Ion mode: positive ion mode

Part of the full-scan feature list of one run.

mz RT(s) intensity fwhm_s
546.511 943 2.3e1 5
633.631 943 2.1e1 3
567.569 943 2.1e1 6
102.509 943 1.0e1 5
453.789 943 2.1e1 5
533.504 943 1.0e1 5
620.607 944 3.3e1 3
630.589 944 2.5e1 5
569.592 944 1.7e1 5
542.563 944 1.6e1 7
571.509 944 1.2e1 6
538.528 944 3.7e1 7
524.523 944 3.7e1 5
536.519 944 3.2e1 8
512.533 944 3.0e1 7
115.970 944 2.7e1 5
182.195 944 1.8e1 10
508.494 945 2.1e1 5
689.687 945 1.5e1 4
509.495 945 1.4e1 7
561.536 945 1.2e1 4
111.945 945 6.6e0 3
111.800 945 6.1e0 4
223.998 945 3.2e1 8
602.574 945 2.8e1 13
630.599 945 2.7e1 4
645.621 945 1.2e1 9
284.915 946 2.7e1 10
532.487 946 2.0e1 7
523.495 946 1.2e1 4
224.997 946 8.1e0 4
496.485 946 2.3e1 5
603.585 946 1.9e1 6
101.008 946 1.9e1 8
575.554 946 1.8e1 3
929.261 946 8.1e0 4
124.965 946 8.1e0 6
498.510 947 1.6e1 6
102.128 947 2.3e1 9
663.659 947 1.7e1 3
648.644 948 2.8e1 6
593.577 948 2.4e1 6
555.566 948 2.0e1 19
136.026 948 1.5e1 9
441.328 948 9.9e0 5
228.206 948 8.1e0 2
551.544 948 2.6e1 9
612.546 948 1.1e1 6
251.189 948 9.1e0 4
102.094 948 7.1e0 3
146.984 949 3.1e1 5
510.506 949 3.1e1 10
927.238 949 1.8e1 5
672.635 949 1.7e1 4
514.540 949 1.5e1 5
246.873 949 6.1e0 4
572.515 949 1.5e1 7
101.972 949 6.1e0 4
185.112 949 5.1e0 2
546.505 950 2.6e1 4
553.557 950 2.3e1 7
466.426 950 1.3e1 4
588.548 950 3.1e1 7
609.610 950 2.0e1 3
645.583 950 1.8e1 5
647.636 950 1.3e1 4
170.103 950 1.0e1 4
622.624 951 3.6e1 3
103.959 951 2.0e1 5
507.462 951 9.2e0 6
302.894 951 7.1e0 3
101.506 951 1.6e1 6
273.163 951 1.2e1 4
124.089 951 9.0e0 8
145.961 952 2.8e1 10
602.574 952 2.7e1 6
646.637 952 2.5e1 5
644.621 952 2.5e1 10
339.347 952 2.1e1 6
616.588 952 3.5e1 9
568.584 952 3.4e1 6
620.615 952 3.2e1 8
715.193 952 2.6e1 6
112.088 952 1.2e1 10
602.559 953 2.7e1 5
100.013 953 2.6e1 8
712.698 953 1.1e1 4
709.749 953 4.1e0 4
520.489 953 2.5e1 7
662.653 953 2.4e1 5
512.521 953 2.4e1 4
102.125 953 2.0e1 3
611.630 953 1.7e1 7
528.558 953 1.3e1 4
519.463 953 1.3e1 9
707.729 953 6.1e0 4
102.507 953 5.1e0 5
540.546 954 3.5e1 6
596.608 954 3.1e1 6
619.607 954 2.1e1 9
927.239 954 1.9e1 2
706.715 954 1.2e1 5
136.022 954 1.0e1 3
472.502 954 7.1e0 4
582.615 954 3.0e1 8
664.677 954 2.7e1 17
165.992 954 1.5e1 4
705.709 954 1.1e1 4
125.973 954 5.1e0 3
650.655 955 2.8e1 4
553.550 955 2.6e1 5
560.520 955 2.5e1 5
157.087 955 2.1e1 3
618.591 955 3.2e1 12
607.600 955 2.8e1 9
660.650 955 2.5e1 8
672.644 955 1.9e1 6
720.757 955 1.6e1 3
215.126 955 1.5e1 10
498.507 955 1.5e1 4
570.466 955 1.1e1 5
653.681 955 1.0e1 5
112.116 955 7.1e0 4
496.488 956 2.2e1 5
616.576 956 3.2e1 7
539.539 956 2.0e1 15
702.694 956 1.5e1 5
596.616 957 3.1e1 4
605.586 957 2.2e1 6
103.957 957 1.9e1 5
589.547 957 1.9e1 2
658.622 957 3.0e1 3
581.593 957 2.4e1 5
927.251 957 2.0e1 6
355.276 957 8.6e0 4
228.200 957 7.1e0 4
557.490 957 7.1e0 4
540.553 958 3.0e1 13
100.014 958 2.2e1 12
676.671 958 2.2e1 4
621.617 958 2.1e1 4
575.552 958 1.7e1 7
599.526 958 9.1e0 9
716.232 958 7.5e0 3
594.601 958 3.5e1 4
406.334 958 2.9e1 4
595.601 958 2.2e1 8
603.577 958 1.8e1 3
716.707 958 1.1e1 5
491.441 958 7.1e0 2
646.632 959 2.9e1 6
617.574 959 2.6e1 8
686.655 959 1.8e1 5
730.735 959 1.0e1 6
701.667 959 9.1e0 4
113.015 959 2.4e1 4
498.516 959 1.9e1 5
217.114 959 1.0e1 3
732.761 959 8.1e0 5
632.610 960 3.2e1 10
610.628 960 2.7e1 13
692.704 960 1.8e1 4
561.533 960 1.8e1 4
586.525 960 1.8e1 3
663.672 960 1.5e1 3
438.403 960 9.1e0 4
509.503 960 8.1e0 5
490.458 960 6.2e0 3
620.614 961 3.6e1 5
522.499 961 2.8e1 6
186.981 961 2.5e1 9
562.534 961 2.8e1 5
664.679 961 2.7e1 6
526.527 961 2.3e1 4
534.510 961 2.0e1 7
245.884 961 1.7e1 6
101.507 961 1.6e1 6
115.967 961 1.4e1 9
468.461 961 9.1e0 3
113.018 962 3.1e1 13
637.660 962 2.5e1 7
672.659 962 2.0e1 3
640.592 962 1.5e1 2
523.514 962 1.3e1 5
157.080 962 1.2e1 8
443.340 962 9.1e0 4
652.541 962 8.1e0 4
548.513 962 3.6e1 5
553.551 962 1.9e1 5
142.995 962 1.8e1 10
730.727 962 1.1e1 5
548.521 963 2.5e1 17
646.645 963 2.2e1 6
589.546 963 2.0e1 4
927.229 963 1.8e1 6
684.662 963 1.6e1 7
625.636 963 1.2e1 4
136.021 963 1.1e1 5
565.552 964 3.2e1 7
574.545 964 2.6e1 7
496.482 964 2.2e1 5
138.979 964 1.7e1 3
165.995 964 1.3e1 4
110.019 964 9.1e0 5
662.673 964 2.3e1 4
645.603 964 2.0e1 3
571.493 964 1.8e1 4
560.521 964 1.7e1 5
521.494 964 1.3e1 4
685.624 964 1.1e1 5
301.146 964 1.1e1 4
500.510 964 7.1e0 5
146.980 965 3.0e1 4
652.655 965 2.3e1 5
284.921 965 2.0e1 3
587.543 965 1.7e1 4
217.108 965 1.4e1 6
601.547 965 1.3e1 5
140.997 965 2.9e1 4
102.130 965 2.7e1 13
581.586 965 2.4e1 3
101.011 965 1.4e1 4
928.252 965 9.8e0 3
662.657 966 3.0e1 8
577.553 966 2.3e1 3
384.343 966 1.4e1 4
642.608 966 1.7e1 5
671.612 966 8.1e0 5
564.549 967 3.5e1 7
658.641 967 1.7e1 3
713.659 967 1.3e1 3
149.028 967 1.3e1 5
598.518 967 8.1e0 4
282.214 967 6.1e0 4
536.520 967 2.9e1 4
182.195 967 1.9e1 11
647.640 967 1.5e1 6
678.694 968 2.5e1 5
526.541 968 2.4e1 6
541.548 968 1.9e1 5
680.717 968 1.7e1 4
602.562 968 3.1e1 11
554.571 968 2.9e1 2
510.495 968 2.0e1 3
661.640 968 1.4e1 9
173.080 968 7.1e0 6
672.642 969 2.1e1 8
597.628 969 1.5e1 3
112.084 969 9.4e0 6
257.136 969 7.1e0 5
483.459 969 7.1e0 4
505.435 969 6.1e0 3
103.960 969 2.5e1 9
496.492 969 1.6e1 6
533.488 969 1.5e1 11
443.347 969 1.3e1 5
170.103 969 1.3e1 4
653.623 969 1.0e1 2
538.538 970 3.8e1 8
550.541 970 3.8e1 16
618.602 970 3.7e1 16
624.636 970 3.5e1 3
595.600 970 2.5e1 6
633.602 970 2.2e1 5
698.671 970 1.3e1 7
573.519 970 1.3e1 8
716.704 970 1.2e1 3
612.547 970 1.2e1 3
157.089 970 1.1e1 10
706.729 970 1.0e1 4
636.649 970 3.1e1 4
553.559 970 2.0e1 4
704.701 970 1.7e1 3
243.886 971 3.4e1 3
744.705 971 1.3e1 7
519.459 971 9.1e0 11
697.624 971 9.1e0 4
648.646 971 2.8e1 5
413.277 971 2.8e1 11
141.000 971 2.7e1 6
589.549 971 1.8e1 5
470.461 971 1.1e1 9
101.013 971 7.9e0 9
596.604 972 3.2e1 5
630.600 972 2.5e1 2
617.580 972 1.6e1 9
480.448 972 1.1e1 13
618.589 972 3.3e1 10
536.513 972 3.1e1 4
581.594 972 2.7e1 3
657.597 972 1.2e1 4
250.186 972 9.1e0 4
928.249 972 8.1e0 4
663.634 973 2.0e1 4
586.534 973 1.5e1 3
710.662 973 9.6e0 4
551.524 973 2.4e1 5
619.596 973 2.3e1 4
700.678 973 2.0e1 7
628.586 973 1.9e1 6
443.333 973 1.0e1 3
562.546 974 3.2e1 8
676.685 974 2.5e1 6
607.589 974 2.4e1 5
182.190 974 2.4e1 5
605.578 974 2.1e1 4
660.643 974 2.7e1 2
579.568 974 2.4e1 9
498.519 974 1.5e1 5
445.122 975 3.7e1 4
635.625 975 3.0e1 5
537.523 975 2.3e1 6
652.664 975 2.0e1 6
245.885 975 1.9e1 5
142.995 975 1.3e1 5
114.017 975 9.1e0 5
149.019 975 8.1e0 3
645.212 975 3.2e1 3
526.532 975 2.5e1 6
339.337 975 1.6e1 7
115.964 975 7.6e0 4
560.512 976 1.9e1 5
102.083 976 1.8e1 4
215.128 976 1.3e1 3
730.736 976 9.7e0 4
726.671 976 7.1e0 5
588.551 976 2.8e1 4
574.543 976 2.2e1 4
549.506 976 1.9e1 2
663.667 976 1.7e1 2
637.642 976 1.6e1 5
662.652 977 3.2e1 5
589.536 977 2.4e1 4
670.640 977 1.6e1 5
689.693 977 1.5e1 6
170.102 977 1.5e1 4
650.650 977 3.2e1 4
406.332 977 2.5e1 16
605.589 977 2.3e1 6
336.333 977 2.3e1 5
621.615 978 3.2e1 7
522.516 978 2.5e1 4
638.657 978 2.1e1 6
141.964 978 2.0e1 7
182.966 978 2.9e1 5
136.024 978 1.4e1 9
638.550 978 9.0e0 5
497.485 978 8.1e0 4
479.440 978 8.1e0 4
548.521 979 2.5e1 4
601.541 979 1.6e1 3
112.092 979 1.4e1 7
142.991 979 1.3e1 4
171.151 979 1.0e1 6
492.469 979 9.4e0 5
644.620 979 2.7e1 6
574.529 979 2.1e1 4
655.594 979 1.2e1 6
504.451 979 1.2e1 4
100.013 979 1.2e1 5
630.213 979 7.0e0 3
602.564 980 3.2e1 7
656.613 980 2.0e1 4
301.160 980 1.6e1 3
140.999 980 2.3e1 10
623.627 980 2.0e1 13
610.629 981 3.5e1 10
576.549 981 3.3e1 9
182.193 981 2.9e1 16
579.559 981 2.3e1 4
539.540 981 2.0e1 13
573.521 981 1.3e1 4
633.611 981 2.4e1 5
665.671 981 2.0e1 6
339.351 981 1.8e1 9
532.473 981 1.7e1 2
533.479 981 1.1e1 5
593.585 982 2.6e1 7
674.671 982 2.3e1 4
245.883 982 1.3e1 6
142.996 982 9.8e0 4
492.456 982 8.6e0 6
596.603 982 3.4e1 5
607.604 982 2.7e1 4
443.346 982 1.2e1 6
666.670 983 3.5e1 5
550.544 983 2.7e1 7
595.587 983 2.5e1 6
647.625 983 2.2e1 5
534.504 983 2.2e1 5
577.558 983 2.1e1 3
677.683 983 1.5e1 3
124.090 983 1.2e1 4
243.125 983 6.1e0 6
1199.800 983 5.1e0 3
538.539 983 2.8e1 6
638.646 984 3.7e1 4
662.658 984 3.1e1 3
650.659 984 2.9e1 8
549.518 984 1.6e1 5
